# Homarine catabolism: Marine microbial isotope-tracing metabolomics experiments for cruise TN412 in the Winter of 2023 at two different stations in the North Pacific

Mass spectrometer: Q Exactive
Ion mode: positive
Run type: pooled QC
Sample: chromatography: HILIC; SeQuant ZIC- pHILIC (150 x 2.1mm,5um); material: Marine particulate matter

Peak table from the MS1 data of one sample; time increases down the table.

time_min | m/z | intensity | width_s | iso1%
2.79 | 124.097 | 3.8e4 | 14 | -
2.79 | 758.821 | 3.6e4 | 11 | -
2.79 | 67.042 | 3.6e4 | 44 | -
2.81 | 129.052 | 5.1e4 | 16 | -
2.81 | 159.113 | 4.8e4 | 11 | -
2.81 | 239.148 | 3.5e4 | 10 | -
2.82 | 112.420 | 3.7e4 | 6 | -
2.82 | 279.159 | 3.2e4 | 12 | -
2.84 | 241.059 | 6.6e4 | 41 | -
2.84 | 643.838 | 3.6e4 | 23 | -
2.85 | 111.067 | 4.0e4 | 52 | -
2.85 | 340.041 | 3.3e4 | 44 | -
2.85 | 601.847 | 3.2e4 | 13 | -
2.85 | 292.908 | 3.0e4 | 11 | -
2.87 | 112.062 | 1.7e5 | 7 | -
2.87 | 136.062 | 5.4e4 | 7 | -
2.87 | 226.936 | 4.3e4 | 11 | -
2.87 | 114.128 | 4.2e4 | 36 | -
2.87 | 106.065 | 4.1e4 | 43 | -
2.87 | 658.775 | 3.6e4 | 40 | -
2.87 | 85.051 | 3.4e4 | 10 | -
2.88 | 67.055 | 7.6e4 | 70 | -
2.88 | 108.056 | 4.2e4 | 21 | -
2.88 | 142.123 | 3.9e4 | 21 | -
2.88 | 152.047 | 3.2e4 | 27 | -
2.90 | 97.040 | 1.4e5 | 14 | -
2.90 | 353.936 | 9.3e4 | 34 | -
2.90 | 112.420 | 5.5e4 | 16 | -
2.90 | 362.093 | 3.5e4 | 25 | -
2.90 | 102.128 | 3.2e4 | 18 | -
2.90 | 159.030 | 3.2e4 | 8 | -
2.91 | 112.175 | 7.7e4 | 5 | -
2.91 | 340.268 | 2.9e4 | 24 | -
2.93 | 70.066 | 1.2e5 | 68 | -
2.93 | 146.980 | 1.0e5 | 128 | -
2.93 | 822.793 | 3.9e4 | 40 | -
2.93 | 126.092 | 3.2e4 | 19 | -
2.93 | 258.054 | 3.1e4 | 40 | -
2.93 | 239.149 | 3.1e4 | 10 | -
2.93 | 122.097 | 3.1e4 | 11 | -
